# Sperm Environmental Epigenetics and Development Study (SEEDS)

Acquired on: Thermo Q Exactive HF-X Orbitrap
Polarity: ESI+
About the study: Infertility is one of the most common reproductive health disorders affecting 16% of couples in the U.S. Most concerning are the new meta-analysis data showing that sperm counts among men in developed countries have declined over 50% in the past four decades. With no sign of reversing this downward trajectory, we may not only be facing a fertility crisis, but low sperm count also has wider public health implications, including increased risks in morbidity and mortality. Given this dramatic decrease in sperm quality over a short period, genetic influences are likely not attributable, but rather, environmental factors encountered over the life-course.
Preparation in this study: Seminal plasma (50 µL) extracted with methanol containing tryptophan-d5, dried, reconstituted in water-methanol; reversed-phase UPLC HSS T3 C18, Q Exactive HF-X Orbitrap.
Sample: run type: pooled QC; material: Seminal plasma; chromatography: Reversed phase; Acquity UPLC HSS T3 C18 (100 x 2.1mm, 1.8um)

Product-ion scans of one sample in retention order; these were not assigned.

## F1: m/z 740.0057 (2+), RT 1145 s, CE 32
184.0735 46,
264.2682 23,
452.2229 12,
558.5556 8,
701.4659 10,
701.9641 8,
730.5087 7,
731.0050 72,
731.4953 57,
731.9853 22,
740.0124 100,
843.3684 10,
844.3659 18,
845.3671 12

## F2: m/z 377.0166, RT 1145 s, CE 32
202.8721 19,
278.9415 20,
296.9548 30,
316.9599 22,
321.3791 18,
328.3977 25,
340.4004 32,
348.4108 28,
349.4081 100,
352.6772 44,
353.1826 25,
353.6765 31,
356.4170 19,
358.4123 20

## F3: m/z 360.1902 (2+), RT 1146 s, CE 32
57.0703 6,
85.7932 4,
147.1174 4,
191.1442 6,
262.0525 6,
266.9805 5,
278.0798 7,
302.7962 7,
324.6425 6,
352.6779 100,
353.1781 56,
360.1862 10,
403.2020 7,
459.2621 10

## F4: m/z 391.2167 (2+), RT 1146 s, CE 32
57.0703 71,
144.9952 26,
147.1169 100,
149.0234 68,
282.9375 62,
300.9499 51,
302.7875 18,
352.6811 29,
359.1892 73,
359.6908 29,
376.9257 49,
377.2422 61,
377.7379 32,
547.2189 19

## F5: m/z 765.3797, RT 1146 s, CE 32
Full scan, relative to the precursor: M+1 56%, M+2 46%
102.0913 9,
184.0736 15,
319.9937 6,
420.0983 22,
536.1590 7,
552.1936 34,
592.2244 28,
608.2566 28,
632.2525 6,
648.2889 22,
664.3191 100,
696.3098 7,
719.3755 5,
765.3761 19

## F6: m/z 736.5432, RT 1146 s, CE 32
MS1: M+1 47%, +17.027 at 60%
74.0965 100,
184.0731 8

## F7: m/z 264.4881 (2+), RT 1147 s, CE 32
96.9378 10,
128.9648 9,
146.9745 20,
218.4450 8,
220.4445 23,
227.4515 100,
227.9513 32,
229.4496 15,
234.4592 47,
234.9603 16,
236.4569 50,
236.9554 17,
243.4645 17,
289.9181 14

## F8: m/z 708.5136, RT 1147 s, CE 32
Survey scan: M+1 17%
57.0701 14,
184.0737 15,
199.9318 11,
327.0776 24,
383.1373 52,
418.7495 13,
439.1997 50,
495.2649 100,
551.3278 64,
578.6292 12,
607.3954 67,
663.4677 55,
708.5076 21

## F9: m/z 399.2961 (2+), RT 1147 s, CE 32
57.0705 9,
86.0969 21,
105.0331 10,
129.5263 9,
180.9598 15,
184.0731 100,
198.9687 8,
256.0038 9,
264.2706 18,
286.1408 9,
293.1528 21,
294.1581 8,
390.2917 38,
390.7947 20

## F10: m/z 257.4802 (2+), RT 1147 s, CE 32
125.0267 33,
180.9617 66,
182.9403 13,
194.9773 39,
196.9558 55,
202.8837 36,
210.9717 100,
214.9678 15,
217.8829 17,
218.8828 30,
219.8778 14,
224.9870 27,
227.4525 24,
242.9969 18

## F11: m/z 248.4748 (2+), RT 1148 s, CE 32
146.9763 33,
147.9905 20,
159.0640 45,
186.0065 18,
188.0222 49,
189.0073 25,
220.4435 43,
227.4517 100,
227.9520 31,
229.4505 24,
234.0306 18,
236.4572 43,
236.9585 18,
289.9209 20

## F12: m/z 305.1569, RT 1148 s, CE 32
51.9403 11,
67.9350 20,
201.8659 22,
202.8734 51,
203.8796 19,
216.8905 9,
218.8682 60,
219.8752 22,
220.8839 82,
221.8844 8,
234.8994 13,
242.9049 12,
290.9624 21,
305.1580 100

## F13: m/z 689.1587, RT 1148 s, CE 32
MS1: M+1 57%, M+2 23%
73.0470 4,
77.0676 2,
91.0570 2,
148.8183 2,
363.0282 2,
433.0862 2,
689.1599 100

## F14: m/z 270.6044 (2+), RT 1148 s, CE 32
110.9564 58,
198.8813 50,
199.8892 61,
200.8979 100,
201.8926 37,
214.9142 85,
216.8867 69,
217.8906 32,
218.8894 67,
223.9552 25,
224.9515 56,
228.9376 30,
241.9655 29,
242.9590 47

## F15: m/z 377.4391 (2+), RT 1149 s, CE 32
278.9435 15,
296.9526 17,
302.7902 11,
321.3780 12,
328.3965 19,
337.4099 14,
340.4022 31,
340.9018 20,
348.9136 13,
349.4081 100,
349.9078 44,
356.4251 18,
358.4125 21,
358.9137 14

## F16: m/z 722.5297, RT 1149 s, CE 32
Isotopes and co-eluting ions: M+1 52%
60.0810 35,
146.9819 46,
184.0741 6,
558.5554 4,
598.5537 100

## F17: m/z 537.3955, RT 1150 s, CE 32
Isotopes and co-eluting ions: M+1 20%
57.0700 1,
235.9157 1,
282.2821 1,
537.3951 100

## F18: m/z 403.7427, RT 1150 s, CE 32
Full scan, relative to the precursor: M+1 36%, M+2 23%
57.0706 32,
129.0165 47,
164.9136 25,
218.8697 52,
270.7444 33,
284.2675 33,
302.7623 32,
302.8242 30,
342.8865 35,
357.2111 47,
358.1663 88,
359.1710 100,
371.9053 27

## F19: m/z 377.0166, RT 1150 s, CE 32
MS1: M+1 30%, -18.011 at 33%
202.8725 20,
218.8674 14,
278.9421 23,
296.9540 33,
314.9650 14,
316.9583 16,
321.3763 15,
328.3994 25,
339.4063 12,
340.4009 38,
348.4102 27,
349.4069 100,
356.4172 17,
358.4096 27

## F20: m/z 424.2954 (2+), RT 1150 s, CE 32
86.0964 12,
124.9997 5,
184.0735 100,
259.0011 6,
279.1361 21,
280.1445 12,
286.1454 7,
293.1533 7,
398.7756 22,
399.2776 27,
399.7764 36,
408.7792 8,
415.2959 5,
415.7914 6

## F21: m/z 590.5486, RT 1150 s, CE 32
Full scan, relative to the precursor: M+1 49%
65.6131 4,
65.6201 3,
76.2483 3,
192.4262 3,
302.8142 4,
590.5519 100

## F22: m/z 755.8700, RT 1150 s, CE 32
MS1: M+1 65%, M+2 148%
185.1989 62,
302.8257 71,
363.2744 100,
419.8420 81,
425.1146 66

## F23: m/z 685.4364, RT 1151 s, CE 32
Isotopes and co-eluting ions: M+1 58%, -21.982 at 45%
73.0470 1,
184.0735 1,
359.0303 1,
360.0299 1,
430.0908 1,
670.4043 1,
685.4352 100

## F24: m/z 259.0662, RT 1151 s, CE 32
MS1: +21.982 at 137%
67.9348 10,
167.0176 11,
183.0165 5,
185.0295 33,
197.0301 14,
201.0244 7,
201.8649 10,
215.0403 100,
218.8668 26,
219.8756 21,
220.8836 7,
227.0529 9,
231.0374 7,
245.0507 100

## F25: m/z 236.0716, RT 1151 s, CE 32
51.9405 15,
83.9299 14,
105.0341 16,
106.9642 22,
107.9617 100,
108.9594 28,
125.9721 33,
127.9681 15,
130.9444 13,
174.0063 85,
175.9970 21,
176.0226 42,
208.0476 14,
221.9561 14

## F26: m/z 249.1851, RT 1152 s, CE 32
96.9376 3,
115.0756 2,
146.9745 5,
147.9921 4,
163.0395 2,
189.0063 2,
193.9950 2,
209.8786 2,
217.0135 2,
220.9446 2,
227.9503 5,
233.1552 10,
236.9586 3,
249.1863 100

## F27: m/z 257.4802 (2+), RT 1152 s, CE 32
80.9482 22,
125.0264 43,
166.9461 20,
180.9616 85,
194.9753 48,
196.9563 84,
202.8850 52,
210.9723 100,
217.8826 31,
218.8829 41,
219.8798 21,
224.9885 30,
227.4548 28,
243.0000 26

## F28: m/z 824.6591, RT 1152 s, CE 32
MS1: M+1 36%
86.0964 1,
146.9833 1,
149.8368 1,
167.9802 1,
184.0745 7,
185.0784 1,
203.0522 1,
206.1476 1,
206.1853 1,
241.0726 1,
644.5993 1,
824.6603 100

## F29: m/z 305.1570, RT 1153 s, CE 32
51.9402 12,
67.9350 21,
201.8655 24,
202.8733 64,
203.8799 17,
216.8902 9,
218.8682 65,
219.8748 22,
220.8839 80,
221.8839 8,
234.8997 12,
242.9042 11,
290.9624 25,
305.1579 100

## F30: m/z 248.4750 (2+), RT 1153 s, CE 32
146.9739 36,
147.9902 27,
159.0645 39,
186.0068 22,
188.0225 47,
189.0067 24,
220.4444 28,
227.4519 100,
227.9546 38,
229.4485 23,
233.1512 19,
234.0279 23,
236.4546 31,
289.9179 21

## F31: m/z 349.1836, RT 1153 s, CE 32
64.9772 2,
80.9481 1,
139.0147 2,
199.8704 1,
200.8785 7,
214.8961 1,
216.8739 5,
218.8895 6,
228.8741 1,
272.9814 7,
302.9461 7,
320.9585 9,
327.3770 1,
349.1826 100

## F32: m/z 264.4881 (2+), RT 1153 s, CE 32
96.9377 10,
128.9638 10,
146.9745 18,
220.4434 27,
220.9451 8,
227.4515 100,
227.9517 31,
229.4485 11,
234.4593 48,
234.9600 16,
236.4568 44,
236.9569 16,
243.4641 18,
289.9203 15

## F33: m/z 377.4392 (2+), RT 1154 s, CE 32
278.9407 11,
296.9526 14,
316.9564 10,
321.3745 12,
328.3976 16,
340.4022 29,
340.9037 15,
348.9096 15,
349.4087 100,
349.9079 40,
356.4142 19,
356.9120 10,
358.4069 23,
358.9150 12

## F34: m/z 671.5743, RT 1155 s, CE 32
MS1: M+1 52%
119.1421 4,
303.2286 35,
340.9044 4,
671.5792 100

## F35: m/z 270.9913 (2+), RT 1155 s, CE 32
108.9415 33,
110.9568 73,
199.8789 27,
200.8931 58,
201.8915 28,
202.8927 23,
214.9136 68,
216.8746 55,
217.8869 25,
218.8900 100,
224.9501 87,
234.4599 27,
238.9665 25,
242.9619 54

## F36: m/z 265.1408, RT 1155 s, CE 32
57.9353 15,
74.9373 20,
96.9377 46,
114.9485 21,
128.9638 21,
146.9743 74,
203.8832 24,
210.8813 15,
220.9465 30,
227.9516 100,
234.9596 41,
236.9554 45,
241.8586 22,
243.9654 15

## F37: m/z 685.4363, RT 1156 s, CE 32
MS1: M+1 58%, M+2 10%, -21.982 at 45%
184.0732 1,
317.2140 1,
670.4180 1,
685.4349 100

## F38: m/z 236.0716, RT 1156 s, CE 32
51.9403 22,
83.9300 16,
105.0338 16,
106.9641 21,
107.9616 100,
108.9587 34,
125.9716 40,
127.9683 20,
130.9438 16,
174.0059 88,
175.9982 27,
176.0231 48,
207.9667 16,
221.9566 17

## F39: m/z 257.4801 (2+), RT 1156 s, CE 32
80.9477 19,
125.0258 43,
166.9471 16,
180.9610 90,
194.9765 39,
196.9558 70,
200.8926 20,
202.8877 34,
210.9727 100,
217.8829 40,
218.8817 35,
224.9883 33,
227.4513 23,
243.0005 19

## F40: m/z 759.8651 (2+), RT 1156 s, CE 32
125.0001 5,
184.0735 100,
598.8903 5

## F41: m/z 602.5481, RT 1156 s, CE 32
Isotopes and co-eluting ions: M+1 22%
66.9451 3,
66.9538 2,
218.1594 1,
234.7697 1,
252.2716 5,
602.5494 100

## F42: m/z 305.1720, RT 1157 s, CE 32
51.9403 14,
67.9351 22,
84.9377 8,
201.8656 26,
202.8734 61,
203.8796 22,
216.8902 10,
218.8682 74,
219.8749 29,
220.8839 100,
221.8849 11,
234.8996 18,
242.9048 14,
290.9624 25

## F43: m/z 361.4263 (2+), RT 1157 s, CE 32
80.9480 55,
90.9765 46,
186.9836 58,
206.8697 37,
245.0499 39,
312.9795 44,
328.4047 29,
332.9044 55,
340.3956 29,
342.9863 29,
346.9299 100,
347.9288 31,
349.4066 57,
349.9095 28

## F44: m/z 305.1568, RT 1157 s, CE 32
51.9403 12,
67.9350 19,
201.8658 22,
202.8733 53,
203.8792 19,
216.8896 9,
218.8682 63,
219.8752 25,
220.8839 82,
221.8848 9,
234.9002 13,
242.9057 11,
290.9622 23,
305.1579 100

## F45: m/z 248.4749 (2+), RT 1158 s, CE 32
96.9378 27,
146.9755 36,
147.9901 24,
159.0652 43,
188.0222 55,
189.0068 18,
220.4445 39,
227.4509 100,
227.9525 33,
229.4496 22,
233.1563 19,
234.0287 29,
236.4559 32,
289.9178 21

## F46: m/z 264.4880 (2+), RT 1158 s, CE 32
96.9378 9,
128.9643 9,
146.9743 18,
218.4455 7,
220.4442 22,
227.4515 100,
227.9516 35,
229.4491 12,
234.4591 46,
234.9606 15,
236.4569 41,
236.9568 15,
243.4646 18,
289.9180 15

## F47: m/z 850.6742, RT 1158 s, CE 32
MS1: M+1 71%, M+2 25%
71.0859 1,
184.0725 2,
203.0532 1,
549.4902 1,
550.4919 1,
576.5023 1,
577.5146 1,
578.5167 1,
604.5409 1,
670.6057 1,
850.6748 100

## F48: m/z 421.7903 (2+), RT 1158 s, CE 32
86.0964 19,
125.0004 6,
184.0735 100,
259.0021 8,
262.2535 6,
264.2688 5,
337.1819 9,
341.2678 12,
412.2845 8,
412.7844 36,
413.2844 16,
421.7943 9,
478.3292 5,
506.3609 14

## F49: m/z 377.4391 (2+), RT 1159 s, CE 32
278.9442 18,
296.9527 22,
316.9605 12,
321.3766 14,
328.4044 21,
328.9030 14,
340.4016 37,
340.9023 15,
348.9140 15,
349.4081 100,
349.9067 55,
356.4136 24,
358.4135 29,
358.9153 18

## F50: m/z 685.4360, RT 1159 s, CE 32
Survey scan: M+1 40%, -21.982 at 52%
184.0739 1,
317.2100 1,
381.8065 1,
670.4200 1,
685.4346 100

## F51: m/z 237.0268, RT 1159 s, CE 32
71.0493 20,
76.9332 11,
93.9363 11,
94.9432 13,
106.9436 52,
108.9593 100,
122.9743 10,
126.9697 12,
150.9902 10,
191.0193 16,
207.0670 10,
209.0297 11,
222.9538 17,
223.0636 47

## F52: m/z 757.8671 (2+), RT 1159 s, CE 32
184.0737 60,
291.8040 13,
405.8794 14,
439.9161 36,
453.9276 13,
594.9001 25,
596.8888 20,
598.8911 100,
599.8931 25,
612.9036 33,
755.8658 14,
757.8691 65,
916.8334 29,
917.8297 13

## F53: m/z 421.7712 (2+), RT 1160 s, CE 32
86.0965 19,
124.9999 8,
184.0734 100,
185.0778 4,
251.1240 5,
259.0009 8,
262.2523 5,
336.1826 6,
337.1825 11,
341.2658 8,
412.2863 11,
412.7841 36,
413.2848 14,
506.3583 17

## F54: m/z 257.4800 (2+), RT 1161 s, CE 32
125.0272 47,
166.9471 15,
180.9613 78,
194.9773 56,
196.9569 71,
199.8774 14,
202.8866 41,
203.8824 15,
210.9724 100,
217.8831 24,
218.8842 38,
224.9874 38,
227.4525 20,
242.9957 18

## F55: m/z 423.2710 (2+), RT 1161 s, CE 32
80.9481 9,
86.0966 42,
124.9997 14,
163.0153 15,
184.0739 71,
185.0787 9,
189.0050 9,
190.0031 8,
339.1878 7,
340.1809 47,
413.7875 23,
447.2879 10,
506.3600 100,
507.3619 23

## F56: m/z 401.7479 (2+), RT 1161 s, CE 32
57.0701 57,
67.0544 31,
71.0857 60,
81.0699 38,
83.0854 31,
95.0857 52,
97.1016 27,
213.9517 41,
215.9552 69,
216.9550 100,
271.9837 76,
283.2628 54,
312.2979 40,
605.5492 36

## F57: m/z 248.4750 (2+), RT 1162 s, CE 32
96.9376 22,
146.9746 40,
147.9907 25,
159.0658 41,
186.0073 21,
188.0218 53,
189.0092 22,
220.4445 39,
227.4518 100,
227.9520 36,
229.4487 22,
234.0294 36,
236.4570 60,
289.9199 27

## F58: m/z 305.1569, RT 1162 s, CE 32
51.9403 13,
67.9351 20,
201.8654 24,
202.8734 57,
203.8798 17,
216.8905 9,
218.8682 67,
219.8751 23,
220.8840 87,
221.8840 9,
234.8994 13,
242.9052 13,
290.9629 24,
305.1581 100

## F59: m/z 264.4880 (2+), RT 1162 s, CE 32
96.9376 11,
128.9645 8,
146.9742 19,
220.4435 22,
220.9444 9,
227.4516 100,
227.9519 35,
229.4474 11,
234.4592 46,
234.9598 14,
236.4571 47,
236.9572 14,
243.4638 18,
289.9189 14

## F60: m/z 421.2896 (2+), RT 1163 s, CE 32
80.9475 7,
86.0964 23,
125.0006 8,
184.0737 100,
251.1230 7,
256.0065 8,
318.1688 6,
336.1863 11,
337.1841 14,
341.2672 48,
411.7855 27,
412.2841 12,
412.7848 41,
506.3606 27

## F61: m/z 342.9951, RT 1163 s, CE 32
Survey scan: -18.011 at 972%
57.0701 4,
80.9474 5,
240.2321 9,
276.9496 5,
283.2631 100,
284.2655 20,
294.9607 8,
312.9706 6

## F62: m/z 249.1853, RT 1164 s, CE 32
96.9375 3,
115.0758 3,
116.9853 2,
146.9739 5,
147.9912 4,
161.0958 2,
189.0067 3,
209.8774 2,
218.8685 2,
220.9433 2,
227.9519 5,
233.1527 9,
236.9583 2,
249.1859 100

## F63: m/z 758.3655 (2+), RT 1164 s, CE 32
125.0001 4,
184.0735 100,
405.8770 5,
439.9146 14,
453.9264 5,
584.9093 5,
596.8976 14,
598.8920 33,
599.8951 15,
612.8947 6,
613.9069 7,
916.8271 4,
917.8529 6,
918.8311 6

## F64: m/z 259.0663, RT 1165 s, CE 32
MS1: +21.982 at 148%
51.9401 5,
67.9350 8,
167.0197 11,
185.0300 29,
197.0297 17,
201.0254 8,
201.8645 7,
203.8820 5,
215.0403 100,
218.8674 26,
219.8763 19,
220.8829 6,
227.0489 7,
245.0511 97

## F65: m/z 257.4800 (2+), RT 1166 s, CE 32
80.9481 17,
125.0266 42,
140.0700 13,
180.9615 75,
194.9770 42,
196.9567 74,
202.8858 33,
210.9717 100,
217.8805 21,
218.8805 30,
219.8816 19,
224.9890 31,
227.4542 16,
242.9967 16

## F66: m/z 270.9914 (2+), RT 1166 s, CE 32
108.9407 36,
110.9569 90,
198.8796 23,
200.8904 67,
201.8894 29,
214.9129 73,
216.8753 69,
217.8852 32,
218.8894 100,
224.9498 93,
228.9290 21,
238.9669 26,
242.9597 69,
256.9784 32

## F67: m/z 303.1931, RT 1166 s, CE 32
199.8719 20,
200.8792 51,
216.8738 56,
217.8800 22,
218.8900 100,
230.8728 29,
232.8957 30,
244.8888 41,
256.8975 29,
257.8416 20,
274.8519 37,
274.9100 70,
275.8478 30,
288.9709 24

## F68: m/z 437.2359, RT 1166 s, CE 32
80.9477 3,
82.9453 2,
184.0730 5,
192.8975 2,
203.8793 3,
220.8844 3,
307.8157 2,
437.2350 100

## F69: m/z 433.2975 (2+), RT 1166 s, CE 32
80.9479 7,
86.0966 13,
90.9768 6,
95.0856 6,
184.0732 46,
255.0067 11,
256.0038 37,
262.2518 13,
264.2684 17,
302.8036 5,
404.9216 6,
423.7943 30,
424.2921 100,
424.7951 42

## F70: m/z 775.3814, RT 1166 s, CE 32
80.9478 6,
86.0965 14,
146.9814 18,
184.0735 100,
185.0763 13,
190.8721 5,
292.7998 5,
302.8042 6,
439.9161 22,
598.8820 13,
633.5822 7,
642.4277 5,
650.5961 24,
651.5914 12

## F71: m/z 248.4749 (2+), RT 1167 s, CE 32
96.9375 16,
146.9747 36,
147.9901 25,
159.0655 34,
186.0066 14,
188.0225 56,
189.0062 20,
220.4439 35,
227.4508 100,
227.9534 35,
229.4487 21,
234.0309 30,
236.4564 43,
289.9180 19

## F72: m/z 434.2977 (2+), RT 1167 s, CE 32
86.0964 16,
125.0008 7,
184.0734 100,
256.0018 8,
259.0023 5,
262.2534 10,
264.2672 11,
424.7942 25,
425.2959 11,
425.7916 27,
434.3036 8

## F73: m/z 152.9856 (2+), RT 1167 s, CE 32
58.9428 5,
74.9376 7,
88.9532 47,
91.9403 7,
92.9478 5,
104.9482 100,
106.9638 95,
116.9460 38,
118.9636 23,
120.9794 22,
125.0392 5,
134.9584 9

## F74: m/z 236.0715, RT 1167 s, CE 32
51.9403 20,
83.9301 19,
106.9635 25,
107.9617 100,
108.9594 30,
125.9718 41,
127.9678 19,
130.9431 16,
174.0060 94,
175.9974 25,
176.0224 46,
207.9677 17,
208.0468 15,
221.9541 16

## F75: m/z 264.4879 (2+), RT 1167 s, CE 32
96.9377 10,
146.9746 17,
218.4464 9,
220.4439 23,
220.9448 9,
227.4514 100,
227.9519 30,
229.4499 12,
234.4594 43,
234.9602 14,
236.4567 43,
236.9558 13,
243.4650 18,
289.9188 13

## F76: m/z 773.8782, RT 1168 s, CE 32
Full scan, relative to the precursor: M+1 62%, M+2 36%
86.0964 8,
124.9994 6,
184.0733 100,
598.8851 4,
632.5714 13

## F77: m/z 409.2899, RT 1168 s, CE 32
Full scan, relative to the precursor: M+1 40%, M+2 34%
80.9482 43,
86.0965 32,
147.9893 31,
184.0747 100,
218.8703 22,
302.7748 43,
377.1837 24,
401.8164 52

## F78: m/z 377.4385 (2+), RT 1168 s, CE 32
90.9770 13,
278.9440 16,
296.9513 21,
321.3775 15,
328.3991 14,
328.9047 15,
340.4059 34,
340.9042 18,
347.4142 11,
349.4095 100,
349.9066 49,
356.4175 20,
356.9200 14,
358.4143 29

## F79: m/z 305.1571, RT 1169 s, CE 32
51.9403 11,
67.9351 19,
201.8660 25,
202.8735 57,
203.8797 19,
216.8902 10,
218.8683 66,
219.8755 24,
220.8840 87,
221.8839 8,
234.8999 14,
242.9052 11,
290.9628 23,
305.1581 100

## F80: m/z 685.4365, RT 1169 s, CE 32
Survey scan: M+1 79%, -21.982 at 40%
97.9512 1,
117.0610 1,
161.8090 1,
184.0741 2,
302.8110 1,
316.7518 1,
317.2101 1,
685.4329 100
